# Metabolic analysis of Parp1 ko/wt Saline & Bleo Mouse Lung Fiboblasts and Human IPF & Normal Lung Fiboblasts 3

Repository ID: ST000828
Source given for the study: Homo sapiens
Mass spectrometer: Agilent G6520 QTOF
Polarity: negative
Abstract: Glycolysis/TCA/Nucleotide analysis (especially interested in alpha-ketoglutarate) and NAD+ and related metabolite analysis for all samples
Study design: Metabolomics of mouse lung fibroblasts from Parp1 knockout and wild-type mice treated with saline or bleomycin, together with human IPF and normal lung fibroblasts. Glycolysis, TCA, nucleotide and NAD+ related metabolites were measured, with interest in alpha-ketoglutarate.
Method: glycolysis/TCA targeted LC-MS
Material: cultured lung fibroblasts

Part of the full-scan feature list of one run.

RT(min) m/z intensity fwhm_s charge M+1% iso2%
13.89 256.235 1.8e3 73 - - -
14.04 249.033 2.3e3 60 - - -
14.44 256.236 1.6e3 26 - - -
14.57 288.908 2.2e3 35 - - -
14.59 234.922 1.4e3 25 - - -
14.61 325.017 1.2e3 46 - - -
14.64 249.034 2.4e3 44 - - -
14.72 780.024 1.8e3 75 1 18 -
14.77 217.002 3.8e3 229 - - -
14.77 984.004 1.2e3 66 - - -
14.80 721.060 2.2e3 18 - - -
14.82 663.102 5.0e3 19 1 29 -
14.84 576.028 4.9e3 17 - - -
14.84 562.034 2.4e3 18 - - -
14.85 540.052 5.5e4 18 1 20 6
14.87 662.099 2.0e4 18 - - -
14.87 720.057 7.2e3 17 - - -
14.87 722.056 3.0e3 17 1 21 -
14.87 578.027 2.4e3 17 - - -
14.89 698.075 1.8e3 24 1 30 43
15.20 232.925 5.9e3 22 - - -
15.20 249.034 2.2e3 28 - - -
15.33 325.018 1.3e3 45 - - -
15.35 256.235 1.8e3 91 - - -
15.43 288.908 2.5e3 25 - - -
15.58 292.892 1.2e3 39 - - -
15.60 233.923 1.5e3 42 - - -
15.70 249.032 1.8e3 10 - - -
15.75 234.921 1.9e3 96 - - -
15.83 691.974 1.3e3 164 - - -
15.85 233.923 1.6e3 75 - - -
15.88 288.908 3.0e3 92 - - -
15.96 194.904 1.2e3 32 - - -
15.98 208.934 8.2e3 123 - - -
15.98 249.033 1.6e3 12 - - -
16.03 209.933 1.2e3 46 - - -
16.06 364.887 1.5e3 64 - - -
16.10 232.924 9.2e3 116 - - -
16.11 312.904 1.5e3 35 - - -
16.15 286.911 5.6e3 119 - - -
16.15 336.897 1.2e3 44 - - -
16.23 312.907 1.6e3 62 - - -
16.23 292.891 1.3e3 43 - - -
16.26 959.975 1.5e3 84 - - -
16.49 209.935 1.2e3 34 - - -
16.54 210.931 4.4e3 126 - - -
16.56 330.919 1.3e3 46 - - -
16.58 256.236 1.6e3 72 - - -
16.59 134.894 1.6e3 35 - - -
16.61 272.883 1.3e3 39 - - -
16.64 306.076 3.0e3 28 - - -
16.66 194.906 2.2e3 47 - - -
16.68 258.920 2.1e3 104 - - -
16.71 249.032 1.5e3 9 - - -
16.86 336.896 1.7e3 52 - - -
16.86 234.921 1.5e3 17 - - -
17.08 173.006 3.0e3 21 - - -
17.14 117.018 1.5e4 13 1 6 -
17.14 73.029 2.1e3 15 - - -
17.16 133.013 6.1e4 16 1 6 1
17.16 71.014 2.4e3 17 - - -
17.17 115.003 1.3e4 15 1 5 -
17.17 275.021 2.4e3 8 - - -
17.19 572.078 4.7e3 15 1 23 -
17.21 236.987 9.2e3 19 1 15 -
17.21 313.968 1.6e3 18 - - -
17.22 235.991 2.4e3 20 - - -
17.24 542.067 8.4e3 15 1 20 -
17.26 314.964 6.0e3 19 1 23 -
17.26 363.032 1.9e3 4 - - -
17.26 392.943 1.4e3 18 - - -
17.26 286.969 1.2e3 12 - - -
17.27 229.011 2.5e4 14 1 7 3
17.29 459.029 4.8e3 9 1 14 -
17.29 138.981 2.9e3 19 - - -
17.29 495.060 2.7e3 9 - - -
17.29 384.966 2.2e3 13 1 19 -
17.31 696.139 1.8e3 15 1 31 -
17.31 270.966 1.5e3 10 - - -
17.32 96.969 7.5e3 16 - - -
17.32 371.017 1.4e3 10 - - -
17.34 489.039 2.7e3 11 1 19 -
17.34 306.989 2.2e3 14 - - -
17.36 265.042 2.5e4 16 - - -
17.36 525.070 2.6e3 12 - - -
17.36 388.968 1.6e3 18 - - -
17.36 310.991 1.4e3 8 - - -
17.37 326.978 7.3e3 10 1 10 7
17.37 519.049 3.5e3 13 1 17 -
17.37 207.014 3.1e3 13 - - -
17.37 198.999 2.2e3 17 - - -
17.39 259.021 4.0e4 16 1 7 -
17.39 316.977 2.2e3 14 - - -
17.39 264.038 1.7e3 12 - - -
17.39 555.080 1.6e3 12 - - -
17.39 173.002 1.4e3 5 - - -
17.41 363.008 3.3e3 7 - - -
17.41 549.061 2.8e3 12 1 18 -
17.42 289.032 2.8e4 16 1 9 3
17.42 356.988 4.9e3 12 1 13 13
17.42 386.998 3.2e3 10 - - -
17.42 698.121 2.8e3 17 1 30 -
17.49 784.147 5.7e4 17 1 36 10
17.49 391.569 6.0e3 16 2 35 -
17.49 198.953 1.4e3 19 - - -
17.51 806.121 6.1e3 10 1 26 -
17.51 252.913 4.4e3 15 - - -
17.51 255.088 1.5e3 14 - - -
17.54 366.925 1.5e3 19 - - -
17.57 288.948 4.9e3 15 - - -
17.57 686.096 4.7e3 15 1 34 -
17.57 782.130 1.9e3 15 1 47 -
17.57 287.951 1.3e3 14 - - -
17.59 664.115 7.3e4 15 1 25 6
17.59 134.045 1.2e3 16 - - -
17.61 857.974 1.2e3 41 - - -
17.62 331.553 2.7e3 13 2 30 -
17.67 384.965 1.4e3 17 - - -
17.72 121.029 2.1e3 18 - - -
17.74 346.054 5.8e3 15 1 16 -
17.74 165.018 1.8e3 13 - - -
17.80 256.235 1.6e3 75 - - -
17.90 112.936 2.9e3 14 - - -
17.90 288.909 1.7e3 13 - - -
17.95 330.917 1.2e3 40 - - -
18.00 312.906 1.8e3 55 - - -
18.04 174.950 2.4e3 28 - - -
18.05 234.919 1.6e3 20 - - -
18.09 157.122 1.3e3 86 - - -
18.10 261.060 1.4e3 49 - - -
18.14 210.931 3.5e3 87 - - -
18.14 128.034 1.9e3 249 - - -
18.19 336.897 1.9e3 48 - - -
18.20 286.911 4.0e3 53 - - -
18.22 208.933 7.9e3 86 - - -
18.22 258.920 2.5e3 67 - - -
18.22 173.956 1.4e3 45 - - -
18.27 288.913 1.7e3 9 - - -
18.37 274.880 1.5e3 22 - - -
18.38 134.894 1.3e4 15 1 9 36
18.38 350.858 2.3e3 22 1 25 27
18.40 176.894 3.2e3 20 - - -
18.40 273.881 2.1e3 25 - - -
18.40 192.912 1.3e3 9 - - -
18.42 194.905 2.1e4 25 - - -
18.42 272.882 1.0e4 23 - - -
18.42 116.928 2.8e3 22 - - -
18.43 135.893 1.4e3 14 - - -
18.45 195.905 3.7e3 21 - - -
18.45 136.932 1.4e3 27 - - -
18.47 192.909 1.2e3 15 - - -
18.48 196.903 2.1e3 28 - - -
18.52 249.031 1.2e3 19 - - -
18.58 384.030 2.3e3 17 - - -
18.60 725.103 2.0e3 13 1 33 -
18.60 330.913 1.2e3 8 - - -
18.63 362.049 6.7e4 16 1 14 3
18.63 420.006 2.2e3 16 1 24 46
18.63 440.025 2.0e3 15 1 25 -
18.65 518.004 1.5e3 13 - - -
18.67 984.002 1.2e3 40 - - -
18.73 487.284 1.2e3 89 - - -
18.85 336.898 1.9e3 32 - - -
18.85 233.923 1.3e3 25 - - -
18.86 249.034 1.2e3 31 - - -
18.90 157.122 1.3e3 104 - - -
18.91 312.907 2.0e3 28 1 24 -
18.93 232.924 6.7e3 85 - - -
19.00 517.035 3.4e3 18 1 37 -
19.00 330.918 1.5e3 45 - - -
19.01 343.070 5.3e3 17 1 23 7
19.03 154.946 4.5e3 126 - - -
19.03 256.235 1.3e3 59 - - -
19.03 959.970 1.2e3 8 - - -
19.15 551.039 1.4e3 12 - - -
19.16 275.016 4.4e4 16 1 7 -
19.16 456.967 1.6e3 14 - - -
19.20 296.998 3.5e3 17 - - -
19.21 378.989 1.1e4 22 1 15 -
19.21 377.993 3.5e3 21 - - -
19.23 301.013 1.6e4 19 - - -
19.23 417.095 3.2e3 22 - - -
19.23 303.012 1.6e3 17 - - -
19.25 379.989 1.8e3 19 - - -
19.25 179.028 1.7e3 20 - - -
19.26 197.039 7.6e4 19 - - -
19.26 300.015 3.8e3 20 - - -
19.26 431.113 1.6e3 20 1 17 -
19.28 380.991 1.3e3 20 - - -
19.30 116.025 9.9e3 18 - - -
19.30 134.038 2.5e3 21 - - -
19.30 196.036 2.3e3 20 - - -
19.33 784.147 1.7e3 29 - - -
19.33 765.050 1.3e3 19 1 28 -
19.35 742.066 5.0e4 17 1 27 8
19.35 192.023 7.9e3 24 - - -
19.35 309.506 4.0e3 15 2 22 -
19.35 397.052 1.9e3 11 - - -
19.35 199.043 1.5e3 19 - - -
19.36 154.997 2.5e3 25 - - -
19.36 362.047 1.2e3 6 - - -
19.38 620.018 1.4e4 17 - - -
19.38 764.048 4.7e3 18 - - -
19.38 193.026 2.1e3 19 - - -
19.40 191.019 1.1e5 23 - - -
19.40 294.993 1.0e4 26 - - -
19.40 129.019 3.9e3 21 - - -
19.41 391.031 5.4e3 14 1 21 -
19.41 293.996 3.0e3 27 - - -
19.41 111.008 2.1e3 25 - - -
19.41 147.029 2.0e3 20 - - -
19.43 173.008 1.3e4 24 1 7 -
19.43 372.970 5.8e3 24 - - -
19.43 117.018 3.7e3 22 - - -
19.43 621.021 2.8e3 16 1 34 -
19.43 390.034 1.9e3 13 - - -
19.49 928.059 3.8e3 12 1 31 -
19.49 295.995 1.4e3 28 - - -
19.49 256.236 1.2e3 26 - - -
19.51 1042.040 1.5e3 104 - - -
19.51 857.973 1.4e3 125 - - -
19.53 377.011 2.4e3 12 - - -
19.54 384.997 2.4e3 11 - - -
19.54 373.972 1.3e3 26 - - -
19.56 206.967 5.6e3 19 - - -
19.58 184.985 6.6e4 16 1 4 -
19.58 392.959 2.1e3 12 - - -
19.58 96.969 1.9e3 17 - - -
19.58 193.031 1.3e3 10 - - -
19.59 370.977 2.4e4 11 1 11 -
19.59 226.941 1.0e4 13 1 8 6
19.59 394.923 7.2e3 10 1 15 8
19.59 444.913 2.2e3 14 1 19 -
19.61 288.959 3.8e3 16 - - -
19.61 959.978 1.4e3 106 - - -
19.61 472.902 1.3e3 10 - - -
19.63 262.961 2.7e3 14 - - -
19.64 365.939 1.2e3 11 - - -
19.66 366.935 5.0e3 14 - - -
19.68 340.944 2.8e3 13 - - -
19.68 194.906 2.5e3 30 - - -
19.68 304.918 1.3e3 10 - - -
19.71 418.915 1.2e3 14 - - -
19.76 247.041 1.7e3 24 - - -
19.78 288.908 1.3e3 19 - - -
19.84 312.909 1.3e3 11 - - -
19.86 258.920 2.9e3 35 - - -
19.89 323.928 1.2e3 12 - - -
19.94 234.916 1.9e3 31 - - -
19.96 166.974 1.6e4 16 1 7 -
19.96 156.936 3.5e3 20 - - -
19.98 78.959 6.7e3 16 - - -
19.99 244.951 9.6e3 20 1 14 11
19.99 334.956 5.2e3 12 - - -
20.03 322.928 7.5e3 23 1 19 15
20.04 148.963 3.4e3 21 1 13 -
20.04 400.905 2.6e3 21 1 22 -
20.07 378.991 1.7e3 5 - - -
20.11 174.953 1.7e3 41 - - -
20.14 426.021 6.7e4 17 1 13 3
20.16 441.039 8.0e3 16 - - -
20.16 448.003 3.1e3 15 - - -
20.16 440.038 1.8e3 14 - - -
20.17 503.997 2.2e3 15 - - -
20.19 194.905 2.8e3 18 1 24 -
20.19 184.984 1.9e3 8 - - -
20.21 378.989 1.9e3 34 - - -
20.42 288.910 2.4e3 37 - - -
20.42 257.924 1.2e3 40 - - -
20.44 286.911 5.0e3 38 - - -
20.44 174.954 1.4e3 34 - - -
20.49 314.905 1.2e3 49 - - -
20.57 261.057 1.3e3 32 - - -
20.59 174.959 1.2e3 7 - - -
20.64 234.918 1.4e3 45 - - -
20.65 360.971 1.8e3 10 - - -
20.65 234.921 1.2e3 35 - - -
20.70 338.987 2.1e4 17 1 8 4
20.70 272.882 1.5e3 78 - - -
20.80 194.906 3.1e3 48 - - -
20.85 261.061 1.2e3 10 - - -
20.87 474.841 1.5e3 41 - - -
20.92 832.071 1.9e3 17 - - -
20.92 256.236 1.2e3 126 - - -
20.94 403.554 4.5e4 18 2 30 -
20.94 134.046 2.3e3 20 - - -
20.94 433.537 1.9e3 17 2 44 -
20.94 831.101 1.3e3 19 - - -
20.94 850.080 1.2e3 14 - - -
20.95 808.117 5.9e4 18 1 29 13
20.95 442.014 9.7e3 18 1 19 -
20.95 388.546 1.7e3 18 2 34 -
20.97 414.544 2.1e3 16 - - -
20.99 830.097 4.1e3 21 - - -
20.99 157.122 1.3e3 134 - - -
21.02 443.017 1.5e3 9 - - -
21.02 405.055 1.5e3 20 - - -
21.04 776.107 1.2e4 18 1 28 13
21.04 380.541 1.2e3 20 - - -
21.05 194.906 2.9e3 42 - - -
21.07 387.549 1.1e4 20 2 31 -
21.07 798.089 1.8e3 19 - - -
21.09 388.050 2.8e3 7 - - -
21.22 745.084 2.8e3 29 - - -
21.22 288.915 1.4e3 7 - - -
21.27 766.098 3.0e3 24 1 33 -
21.28 744.081 9.4e3 32 - - -
21.28 371.536 7.3e3 19 2 34 -
21.28 382.547 3.0e3 23 - - -
21.47 261.058 1.4e3 38 - - -
21.48 312.907 2.7e3 40 - - -
21.55 209.934 1.4e3 26 - - -
21.55 257.925 1.2e3 37 - - -
21.65 174.956 1.6e3 61 - - -
21.83 194.905 2.4e3 49 - - -
21.85 505.987 3.3e4 17 1 14 -
21.85 527.966 3.3e3 17 1 21 -
21.85 516.021 1.8e3 16 - - -
21.86 474.840 1.4e3 37 1 35 30
21.86 292.891 1.4e3 166 - - -
21.90 426.021 6.2e3 17 1 16 -
21.91 272.882 1.6e3 109 - - -
21.95 128.034 1.5e3 86 - - -
22.01 314.904 1.4e3 47 - - -
22.03 396.863 1.6e3 129 - - -
22.08 288.909 2.2e3 156 - - -
22.11 259.920 1.2e3 35 - - -
22.21 194.909 1.6e3 25 - - -
22.21 209.934 1.3e3 102 - - -
22.33 232.924 7.4e3 467 - - -
22.43 286.911 4.4e3 493 - - -
22.49 257.924 1.5e3 68 - - -
22.51 174.955 2.3e3 94 - - -
22.59 194.906 1.4e3 8 - - -
22.64 543.960 2.7e3 20 - - -
22.68 521.982 2.4e4 19 1 14 4
22.68 442.015 5.5e3 20 1 16 -
22.69 234.919 1.2e3 8 - - -
22.74 980.016 3.8e6 5 1 22 4
22.74 805.987 1.0e6 4 1 17 3
22.74 1040.042 6.8e5 4 1 30 6
22.74 119.036 5.8e5 5 1 7 -
22.74 955.973 3.4e5 5 1 19 33
22.74 880.023 1.4e5 5 1 19 4
22.74 705.992 1.1e5 5 1 13 2
22.74 983.000 5.8e4 5 1 18 3
22.74 966.998 5.2e4 5 1 21 -
22.74 727.993 4.9e4 5 1 16 3
22.74 261.061 3.2e4 4 - - -
22.74 966.001 3.0e4 5 - - -
22.74 141.016 2.7e4 6 - - -
22.74 855.979 2.6e4 5 1 19 29
22.74 1030.013 2.1e4 5 1 30 -
22.74 827.987 1.9e4 5 - - -
22.74 1062.019 1.4e4 5 1 25 -
22.74 605.998 1.3e4 5 - - -
22.74 581.957 1.1e4 6 1 12 -
22.74 691.975 1.1e4 5 - - -
22.74 387.024 8.7e3 5 - - -
22.74 978.978 8.6e3 5 - - -
22.74 940.012 6.9e3 4 - - -
22.74 305.022 6.5e3 5 - - -
22.74 908.051 6.2e3 5 1 26 -
22.74 469.026 6.1e3 4 - - -
22.74 989.016 6.0e3 4 - - -
22.74 780.028 5.4e3 5 1 27 -
22.74 889.021 4.8e3 4 - - -
22.74 877.005 4.4e3 5 - - -
22.74 887.988 4.2e3 4 - - -
22.74 693.972 4.1e3 5 - - -
22.74 357.930 3.9e3 4 - - -
22.74 509.019 3.8e3 4 - - -
22.74 715.031 3.7e3 4 - - -
22.74 909.995 3.4e3 5 - - -
22.74 223.019 3.2e3 5 - - -
22.74 481.964 3.1e3 4 - - -
22.74 591.021 3.1e3 4 - - -
22.74 883.001 3.0e3 4 1 47 -
22.74 1005.975 2.7e3 5 - - -
22.74 976.005 2.6e3 4 1 50 -
22.74 1080.013 2.5e3 5 1 53 -
22.74 1008.000 2.4e3 8 1 41 -
22.74 755.991 2.4e3 6 - - -
22.74 1010.021 2.4e3 5 1 45 -
22.74 786.981 2.4e3 5 - - -
22.74 782.004 2.4e3 5 - - -
22.74 469.946 2.3e3 7 - - -
22.74 866.007 2.2e3 6 - - -
22.74 593.979 2.1e3 4 - - -
22.74 725.534 1.8e3 5 1 64 -
22.74 171.137 1.8e3 6 - - -
22.74 303.232 1.8e3 4 - - -
22.74 727.550 1.7e3 8 1 39 -
22.74 755.025 1.7e3 4 - - -
22.74 994.030 1.6e3 4 - - -
22.74 963.007 1.4e3 4 - - -
22.74 709.945 1.4e3 8 - - -
22.74 685.986 1.3e3 5 - - -
22.74 789.993 1.2e3 5 - - -
22.74 840.012 1.2e3 4 - - -
